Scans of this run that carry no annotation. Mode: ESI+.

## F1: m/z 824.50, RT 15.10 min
m/z|Intensität
120.0793|531
416.2211|454
425.1405|562
589.4032|492
804.4064|499
806.5903|339
812.5156|378
816.5787|788
818.4913|1000
819.4815|409

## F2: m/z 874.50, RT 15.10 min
m/z|Intensität
120.0800|892
850.7627|658
853.4203|1000
854.2965|604
856.5555|625
859.2808|777
860.2825|625
860.5972|872
861.6063|645
869.9783|644

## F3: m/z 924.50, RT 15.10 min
m/z|Intensität
416.2156|757
574.2791|837
901.3582|1000
911.5019|734
912.1725|800
913.3707|737
915.3765|844
917.3340|930
921.5229|764
922.0400|806

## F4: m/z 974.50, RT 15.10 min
m/z|Intensität
120.0816|526
136.0771|374
416.2154|1000
417.2167|405
585.1746|433
685.2312|436
702.3544|457
969.3834|422
970.5879|383
972.0846|394

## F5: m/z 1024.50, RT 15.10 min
m/z|Intensität
120.0795|404
288.1524|368
416.2128|1000
703.3522|350
815.4306|351
1002.7440|394
1005.2498|376
1009.8969|377
1010.5335|363
1014.6122|433

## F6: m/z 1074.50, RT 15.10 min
m/z|Intensität
288.1538|604
416.2124|1000
702.3498|522
1051.6003|339
1056.4702|300
1059.6222|324
1060.4292|391
1068.6853|632
1071.2610|350
1071.5217|385

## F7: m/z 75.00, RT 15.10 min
m/z|Intensität
53.0009|255
56.0476|55
59.0481|1000
60.0518|132
60.0793|63
61.0335|113
69.0444|156
70.0660|95
72.0458|55
72.0789|105

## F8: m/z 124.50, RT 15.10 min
m/z|Intensität
58.0638|861
59.0480|450
59.0707|203
65.0372|441
72.0797|496
73.0623|250
91.0516|218
118.0847|1000
121.0286|233
122.0951|239

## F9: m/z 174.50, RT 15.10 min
m/z|Intensität
77.0360|233
79.0543|270
91.0547|237
93.0700|290
105.0697|219
121.0295|432
135.0433|437
149.0241|746
158.1558|1000
162.1116|227

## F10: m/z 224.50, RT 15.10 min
m/z|Intensität
93.0700|140
149.0245|570
159.0646|187
163.0802|139
165.0537|134
177.0563|120
195.1020|1000
196.1073|182
205.1584|423
220.1835|138

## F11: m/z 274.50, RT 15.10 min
m/z|Intensität
121.0272|51
149.0226|1000
150.0257|144
163.0733|55
195.1005|479
196.1051|75
205.0855|77
209.1152|64
237.1079|141
256.2966|161

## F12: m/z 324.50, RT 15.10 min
m/z|Intensität
85.0262|236
209.1160|322
237.1103|433
255.1183|285
277.2142|1000
295.2208|297
301.1474|251
311.1910|290
312.3226|732
314.3363|489

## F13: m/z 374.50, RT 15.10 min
m/z|Intensität
105.0683|664
121.0637|152
149.0224|406
351.1910|1000
352.1946|185
353.2018|302
356.2762|240
367.1844|225
368.2777|657
371.2041|158

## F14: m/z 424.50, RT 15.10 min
m/z|Intensität
105.0689|282
121.0660|249
267.1212|439
341.1959|198
387.1767|633
409.1639|1000
410.1711|240
414.2997|357
419.2375|401
421.2421|181

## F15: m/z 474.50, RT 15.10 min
m/z|Intensität
341.0189|242
413.2930|164
414.3029|156
429.0883|210
445.1098|245
453.1666|583
458.3454|1000
459.3493|269
463.2593|270
464.2802|178

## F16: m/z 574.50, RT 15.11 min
m/z|Intensität
464.2806|1000
465.2906|301
551.2996|375
553.2880|302
559.2972|704
561.3164|588
563.3226|605
567.1661|525
569.1855|794
570.2011|332

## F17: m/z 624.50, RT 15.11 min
m/z|Intensität
194.1174|304
299.1389|697
303.1689|433
313.1534|407
317.1845|736
341.1256|277
482.2629|495
607.3508|1000
608.3477|525
610.1756|372

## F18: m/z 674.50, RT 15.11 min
m/z|Intensität
435.1331|318
480.1282|387
481.1374|1000
482.1361|380
651.3134|295
653.3249|247
657.2604|218
667.2874|204
668.2205|297
669.2436|602

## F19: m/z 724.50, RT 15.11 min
m/z|Intensität
401.3393|498
409.1597|470
701.2121|499
702.3248|529
705.3502|1000
706.3260|530
710.3685|555
710.3989|544
711.3783|705
718.2012|504

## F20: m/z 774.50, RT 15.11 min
m/z|Intensität
409.1588|623
751.4276|586
753.3063|558
755.1992|858
758.2379|665
759.2198|1000
760.2128|636
763.4063|790
764.3842|655
772.5406|823

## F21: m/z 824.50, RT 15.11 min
m/z|Intensität
120.0773|410
425.1316|755
805.4196|557
809.2832|453
812.5089|381
815.4546|498
816.5816|478
817.4267|371
818.4768|1000
819.4969|489

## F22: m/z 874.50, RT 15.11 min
m/z|Intensität
120.0805|1000
416.2180|856
853.4576|784
856.5082|851
857.4587|746
859.2920|925
860.5942|989
863.4781|814
869.7507|863
870.4725|972

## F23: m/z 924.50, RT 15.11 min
m/z|Intensität
120.0818|1000
136.0755|630
416.2179|908
702.3393|832
908.0712|687
908.2436|637
916.1183|585
920.7479|795
921.5267|745
922.2831|621

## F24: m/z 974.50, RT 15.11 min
m/z|Intensität
120.0810|651
136.0756|335
248.1240|368
288.1556|396
416.2118|1000
702.3340|409
952.5174|331
961.3182|373
965.5245|390
970.2275|404

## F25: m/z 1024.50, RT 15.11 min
m/z|Intensität
120.0787|367
288.1558|396
398.1961|334
416.2100|1000
702.3506|520
1009.4656|400
1020.5688|437
1021.4507|345
1022.6997|382
1022.9328|376

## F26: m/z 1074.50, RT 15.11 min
m/z|Intensität
120.0800|264
288.1530|428
416.2107|1000
685.2270|307
702.3409|585
1050.5986|291
1058.6084|416
1062.5503|402
1068.4178|351
1072.5929|272

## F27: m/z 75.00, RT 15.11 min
m/z|Intensität
51.0231|28
53.0002|121
55.0500|75
59.0479|1000
60.0806|77
61.0330|121
69.0436|179
70.0646|23
72.0775|28
73.0620|28

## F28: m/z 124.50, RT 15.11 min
m/z|Intensität
58.0640|507
59.0481|352
59.0700|195
65.0379|213
72.0800|197
73.0634|168
81.0653|116
93.0572|174
118.0860|1000
121.0285|282

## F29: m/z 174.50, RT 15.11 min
m/z|Intensität
105.0715|276
131.0841|203
135.0442|388
135.1126|208
149.0248|1000
158.1545|587
162.1105|228
163.0391|197
163.1277|216
170.0957|234

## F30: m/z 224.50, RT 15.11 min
m/z|Intensität
93.0691|153
95.0854|123
140.9992|139
149.0211|536
159.0657|143
163.0748|191
195.1017|1000
196.1028|177
205.1576|381
220.1839|166

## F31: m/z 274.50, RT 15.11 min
m/z|Intensität
121.0246|55
121.0640|72
149.0216|1000
150.0254|98
163.0740|70
179.1080|75
195.1003|441
201.0478|87
237.1113|75
256.2975|171

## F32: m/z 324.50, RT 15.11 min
m/z|Intensität
209.1171|581
237.1099|628
255.1167|404
277.2155|990
287.2059|310
295.2245|360
311.1871|492
312.3255|1000
313.3263|401
314.3403|688

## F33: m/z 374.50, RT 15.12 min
m/z|Intensität
105.0697|610
121.0642|155
149.0226|424
351.1949|1000
352.1971|243
353.1986|293
355.0727|157
356.2841|317
367.1887|274
368.2829|821

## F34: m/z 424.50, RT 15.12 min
m/z|Intensität
105.0695|368
121.0648|327
267.1230|450
387.1813|741
388.1838|265
409.1612|1000
410.1657|350
414.2975|364
415.3043|269
419.2393|286

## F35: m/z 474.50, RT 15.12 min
m/z|Intensität
341.0167|344
445.1157|323
453.1638|710
458.3462|1000
459.2137|242
459.3499|339
463.2605|419
464.2866|241
465.2742|405
471.2681|240

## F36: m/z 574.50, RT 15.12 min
m/z|Intensität
464.2828|1000
551.3058|311
559.2982|468
561.3179|538
563.2225|360
563.3274|693
564.3405|306
565.3368|326
567.1624|524
569.1903|584

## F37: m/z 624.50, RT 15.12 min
m/z|Intensität
194.1168|387
299.1388|724
303.1707|504
313.1544|453
317.1861|810
341.1247|295
482.2638|587
607.3522|1000
608.3566|550
610.1846|385

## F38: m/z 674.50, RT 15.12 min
m/z|Intensität
435.1351|308
480.1317|617
481.1372|1000
482.1346|293
651.3019|471
653.3299|263
659.3410|302
667.2990|290
669.2552|613
670.2325|234

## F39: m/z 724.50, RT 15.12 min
m/z|Intensität
401.3377|482
701.2020|448
703.3352|530
705.3490|1000
707.3735|397
708.4358|505
710.3730|723
711.3611|633
717.2066|399
719.3910|408

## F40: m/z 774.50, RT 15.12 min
m/z|Intensität
409.1580|761
425.1337|763
754.1890|548
755.3096|548
757.3660|775
758.2322|1000
759.2279|843
760.2191|879
771.4441|644
772.5316|832

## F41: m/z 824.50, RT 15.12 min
m/z|Intensität
425.1317|822
589.4138|598
800.5010|540
807.5369|588
809.3916|527
810.4647|606
816.5649|827
817.4138|626
818.4812|1000
821.4558|703

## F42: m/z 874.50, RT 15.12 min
m/z|Intensität
120.0794|1000
843.2979|875
855.5000|917
855.7473|987
856.7988|861
859.2845|969
860.6180|994
863.4991|789
864.2722|788
865.4498|840

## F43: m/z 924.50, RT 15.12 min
m/z|Intensität
120.0798|908
136.0749|560
288.1542|503
416.2139|1000
702.3470|797
903.9280|542
904.6108|902
908.2535|518
919.5306|886
921.4885|812

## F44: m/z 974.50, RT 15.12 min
m/z|Intensität
120.0808|682
136.0770|385
288.1567|441
416.2168|1000
702.3386|636
961.5942|483
965.5421|414
967.3737|374
969.5580|505
969.6806|425

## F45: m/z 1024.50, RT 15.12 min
m/z|Intensität
120.0807|370
288.1537|555
416.2117|1000
574.2877|319
702.3502|590
1009.5740|306
1013.6019|292
1014.5011|307
1015.0241|393
1017.9908|315

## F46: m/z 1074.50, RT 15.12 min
m/z|Intensität
288.1552|502
416.2143|1000
685.2216|277
702.3461|658
1052.1749|318
1052.9811|284
1054.5670|286
1055.0629|530
1060.3367|312
1066.2594|295

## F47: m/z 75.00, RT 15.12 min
m/z|Intensität
51.0229|46
53.0011|168
53.0388|104
59.0485|1000
60.0492|73
61.0285|74
61.0385|79
65.0370|62
69.0432|192
72.0817|60

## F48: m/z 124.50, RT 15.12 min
m/z|Intensität
58.0647|599
59.0494|436
59.0711|269
65.0389|234
72.0805|209
73.0651|212
79.0556|154
118.0865|1000
121.0312|234
122.0972|202

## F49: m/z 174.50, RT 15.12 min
m/z|Intensität
73.0620|324
105.0707|260
121.0283|238
135.0427|384
135.1064|320
149.0228|1000
158.1518|875
162.1106|345
163.0361|304
165.0821|262

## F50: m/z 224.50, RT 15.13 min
m/z|Intensität
77.0368|221
93.0676|206
149.0222|782
163.0717|179
177.0533|190
195.1005|1000
196.1032|230
205.1564|548
209.1512|214
220.1775|270

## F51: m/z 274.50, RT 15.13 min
m/z|Intensität
149.0226|1000
150.0253|98
179.1043|46
195.1015|354
196.1043|55
201.0508|62
205.0862|72
209.1158|49
237.1116|100
256.3001|208

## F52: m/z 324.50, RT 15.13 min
m/z|Intensität
209.1168|444
213.1037|424
237.1113|559
277.2171|676
287.2044|424
295.2222|419
311.1936|680
312.3254|1000
314.3432|878
315.3434|335

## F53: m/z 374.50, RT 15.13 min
m/z|Intensität
105.0697|703
149.0227|318
351.1935|1000
352.2005|235
353.2046|227
354.2409|198
356.2763|219
367.1937|191
368.2808|655
371.2546|206

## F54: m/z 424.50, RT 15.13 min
m/z|Intensität
105.0694|256
119.0847|223
121.0641|258
267.1200|310
387.1783|531
409.1599|1000
410.1637|358
414.3001|381
419.2381|347
421.2235|248

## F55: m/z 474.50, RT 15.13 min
m/z|Intensität
341.0154|340
413.3076|201
429.0891|195
445.1190|215
453.1676|506
458.3481|1000
459.3506|329
463.2508|371
464.2798|316
465.2698|300

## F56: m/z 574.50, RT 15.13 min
m/z|Intensität
464.2840|1000
465.2897|386
555.2745|343
558.3046|377
559.3032|659
560.3025|333
561.3184|595
563.3352|609
567.1614|563
569.1976|857

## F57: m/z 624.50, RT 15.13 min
m/z|Intensität
299.1375|462
303.1679|432
313.1531|296
317.1839|701
355.0691|262
482.2638|433
605.3304|285
607.3456|1000
608.3458|427
610.1840|386

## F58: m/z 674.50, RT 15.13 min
m/z|Intensität
435.1332|263
480.1239|476
481.1342|1000
482.1360|230
651.3125|458
659.3332|232
668.2130|250
669.2445|543
670.2515|198
671.2523|195

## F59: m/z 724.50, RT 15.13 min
m/z|Intensität
703.3718|408
705.3420|1000
706.3587|410
707.3506|577
708.4221|613
710.3773|895
711.4008|496
717.3894|405
719.2711|396
721.3891|372

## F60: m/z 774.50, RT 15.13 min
m/z|Intensität
409.1641|662
425.1342|735
752.3967|650
755.4542|852
758.2474|919
759.2420|1000
760.2374|759
761.4085|878
769.4503|595
772.5541|888

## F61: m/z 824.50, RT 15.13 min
m/z|Intensität
120.0808|643
589.4008|646
804.4352|694
815.4295|559
816.4214|547
816.5742|675
817.5762|487
818.4911|1000
819.4995|666
820.5143|524

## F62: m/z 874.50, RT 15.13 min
m/z|Intensität
120.0792|574
702.3342|469
846.4349|462
858.0142|467
859.2556|492
859.4312|454
860.5979|1000
864.4225|586
869.4215|588
871.8087|440

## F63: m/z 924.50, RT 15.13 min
m/z|Intensität
120.0816|1000
416.2129|965
885.9497|754
905.4510|978
906.6307|953
909.4047|787
911.5765|713
915.3206|738
918.8679|789
920.1527|764

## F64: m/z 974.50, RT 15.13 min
m/z|Intensität
120.0790|577
136.0752|365
288.1553|353
398.2034|346
416.2114|1000
684.3163|391
702.3463|558
965.4836|661
969.9474|414
971.3695|365

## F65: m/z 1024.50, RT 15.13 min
m/z|Intensität
120.0785|389
248.1256|357
288.1525|576
416.2129|1000
702.3459|773
1003.1849|364
1005.4453|374
1009.5684|358
1010.5604|350
1014.6210|497

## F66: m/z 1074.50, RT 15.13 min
m/z|Intensität
288.1534|606
416.2138|1000
684.3214|316
685.2208|396
702.3444|566
1050.5879|281
1051.5631|334
1054.5112|276
1061.5375|293
1065.4071|277

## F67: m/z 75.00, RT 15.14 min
m/z|Intensität
53.0008|137
56.0480|64
58.0663|84
59.0492|1000
60.0468|82
60.0788|102
61.0326|160
67.0472|60
69.0440|94
72.0804|63

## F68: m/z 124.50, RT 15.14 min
m/z|Intensität
58.0646|642
59.0494|408
59.0716|178
65.0379|195
72.0810|190
91.0536|158
107.0711|146
109.0101|133
118.0867|1000
121.0278|146

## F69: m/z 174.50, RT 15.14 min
m/z|Intensität
105.0689|282
130.0672|258
135.0441|623
135.0991|320
149.0217|985
150.0277|270
158.1522|1000
161.0935|348
163.0416|298
171.1013|378

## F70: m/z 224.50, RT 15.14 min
m/z|Intensität
117.0680|170
129.0657|201
149.0232|1000
153.0604|199
159.0643|286
195.1006|968
205.1579|387
211.0598|162
217.1105|198
220.1807|175

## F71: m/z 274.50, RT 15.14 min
m/z|Intensität
121.0661|39
149.0242|1000
150.0284|96
179.1084|55
195.1016|273
201.0497|51
205.0888|48
209.1194|59
237.1148|87
256.3021|160

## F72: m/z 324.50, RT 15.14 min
m/z|Intensität
209.1192|468
237.1109|567
252.1103|366
277.2197|695
287.2060|364
295.2318|445
301.1437|420
311.1909|607
312.3275|995
314.3450|1000

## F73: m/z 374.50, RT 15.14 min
m/z|Intensität
105.0686|717
149.0230|355
351.1935|1000
352.1990|306
353.2024|253
356.2778|405
365.1624|207
367.1790|309
368.2773|575
371.2328|217

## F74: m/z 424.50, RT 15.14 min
m/z|Intensität
105.0685|327
121.0631|234
267.1218|402
387.1790|699
409.1623|1000
410.1698|252
410.2917|227
414.2918|248
415.2145|208
419.2378|250

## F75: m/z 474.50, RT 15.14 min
m/z|Intensität
341.0204|396
445.1162|254
451.2103|223
453.1661|595
458.3459|1000
459.3488|272
463.2554|704
464.2801|599
465.2593|583
466.2626|255

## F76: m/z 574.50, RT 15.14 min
m/z|Intensität
464.2835|1000
465.2879|329
551.3120|318
559.2963|228
561.3232|317
562.3242|215
563.3379|383
564.3371|229
567.1667|424
569.1963|525

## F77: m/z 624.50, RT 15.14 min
m/z|Intensität
194.1162|328
299.1377|374
303.1690|411
317.1846|737
482.2651|527
603.3174|303
605.3290|419
607.3505|1000
608.3544|520
610.1816|366

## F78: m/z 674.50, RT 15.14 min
m/z|Intensität
435.1299|394
480.1275|814
481.1364|1000
482.1324|354
651.3052|273
652.3265|317
659.3279|409
669.2427|777
670.2531|292
671.2692|302

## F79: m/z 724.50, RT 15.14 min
m/z|Intensität
409.1639|358
701.3604|333
705.3437|455
706.3438|393
707.3623|328
708.4349|392
710.3773|1000
711.3753|650
715.3265|357
719.3322|317

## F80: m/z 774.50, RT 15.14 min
m/z|Intensität
753.3484|559
754.4530|446
756.1974|411
757.3806|434
758.2355|688
759.2422|630
761.2232|550
761.3964|768
765.3006|574
772.5380|1000

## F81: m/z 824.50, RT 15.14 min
m/z|Intensität
120.0807|404
425.1365|451
589.4066|805
812.5233|438
816.5766|965
817.5765|493
818.4861|1000
819.4835|527
821.4301|440
822.4422|506

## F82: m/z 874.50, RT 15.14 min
m/z|Intensität
120.0786|659
853.4243|440
854.4062|486
855.3687|499
856.9271|438
857.5005|382
859.2867|500
860.5969|1000
861.5844|546
874.5012|455

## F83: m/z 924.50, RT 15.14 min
m/z|Intensität
120.0799|851
136.0756|643
416.2099|1000
904.6326|777
906.2446|958
913.4142|600
913.5634|597
916.4918|996
921.5325|700
922.4795|784

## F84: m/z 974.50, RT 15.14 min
m/z|Intensität
120.0805|667
288.1560|556
416.2118|1000
702.3439|824
961.4797|573
963.9728|691
965.5195|618
969.5762|694
972.0829|605
972.5517|533

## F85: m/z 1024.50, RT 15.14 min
m/z|Intensität
120.0805|417
288.1563|428
416.2113|1000
702.3444|420
1003.6974|324
1007.7368|326
1012.2723|307
1015.4281|388
1019.4559|300
1021.8788|382

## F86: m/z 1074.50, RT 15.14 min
m/z|Intensität
248.1236|354
288.1555|361
416.2132|1000
685.2219|273
702.3324|288
703.3620|289
1051.4456|473
1055.1802|316
1070.6102|361
1071.4796|318

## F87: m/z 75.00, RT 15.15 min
m/z|Intensität
53.0031|215
53.0397|115
59.0498|1000
60.0529|50
61.0340|135
65.0384|46
68.0502|47
69.0447|144
70.0683|174
73.0642|61

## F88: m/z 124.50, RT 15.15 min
m/z|Intensität
58.0648|955
59.0491|173
59.0714|327
65.0363|319
69.0704|106
72.0782|173
93.0321|134
108.0790|145
114.0918|106
118.0849|1000

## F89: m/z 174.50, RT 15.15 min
m/z|Intensität
93.0659|212
107.0516|204
135.0433|416
141.0797|196
149.0226|1000
153.0643|221
158.1521|712
159.1585|197
168.0851|220
169.0853|248

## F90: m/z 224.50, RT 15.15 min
m/z|Intensität
81.0706|193
91.0549|217
93.0687|224
149.0235|794
163.0794|219
165.0536|239
195.1027|1000
205.1602|955
219.1722|200
220.1841|240

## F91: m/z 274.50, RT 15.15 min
m/z|Intensität
149.0240|1000
150.0267|148
195.1022|255
196.1015|35
201.0490|51
205.0867|63
209.1177|42
237.1132|61
256.3012|190
257.3080|43

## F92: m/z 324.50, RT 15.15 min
m/z|Intensität
98.9831|402
209.1182|504
237.1083|533
255.1168|424
277.2147|689
295.2224|389
311.1846|431
312.3225|1000
314.3418|676
317.1807|397

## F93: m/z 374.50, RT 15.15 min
m/z|Intensität
105.0696|735
149.0212|423
351.1906|1000
352.2015|249
353.2034|319
355.0670|260
358.2255|193
367.1927|238
368.2778|723
371.2412|213

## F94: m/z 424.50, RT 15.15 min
m/z|Intensität
105.0688|350
185.1152|243
267.1232|383
387.1801|664
409.1647|1000
410.1677|217
414.2968|329
417.2152|207
419.2394|263
421.2450|237

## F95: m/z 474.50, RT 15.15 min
m/z|Intensität
341.0188|469
429.0885|448
445.1234|307
453.1679|706
458.3515|1000
459.2032|321
461.2236|256
463.2525|618
464.2860|521
465.2613|430

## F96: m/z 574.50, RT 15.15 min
m/z|Intensität
445.1884|270
464.2786|1000
465.2868|295
551.2835|336
559.2953|424
561.3145|266
562.3092|269
563.3293|571
567.1637|399
569.2017|533

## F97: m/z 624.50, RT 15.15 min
m/z|Intensität
194.1156|312
299.1368|382
303.1686|473
313.1515|326
317.1854|917
482.2636|626
605.3356|521
607.3514|1000
608.3511|453
610.1844|521

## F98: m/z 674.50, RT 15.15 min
m/z|Intensität
435.1304|421
480.1277|693
481.1364|965
651.3168|645
653.3203|397
655.2521|375
659.3229|371
661.3730|416
667.2720|328
669.2552|1000

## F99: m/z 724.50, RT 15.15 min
m/z|Intensität
383.3287|354
401.3428|304
651.3577|299
701.3648|414
702.2346|330
705.3630|1000
708.4349|306
710.3846|835
711.3796|418
712.4001|398

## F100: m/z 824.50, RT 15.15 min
m/z|Intensität
425.1400|775
589.4091|846
805.4271|603
805.5217|384
806.5490|642
807.5511|1000
813.3531|475
816.5535|825
818.5012|931
819.4982|375

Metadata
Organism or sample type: Homo sapiens
Instrument: TripleTOF 5600+
Clinical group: NASH with hepatocellular carcinoma
Method: SWATH positive mode
Material: serum
Dataset: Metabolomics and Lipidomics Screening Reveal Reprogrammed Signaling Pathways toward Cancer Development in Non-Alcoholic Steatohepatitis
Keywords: NASH, HCC, Cancer, Metabolomics
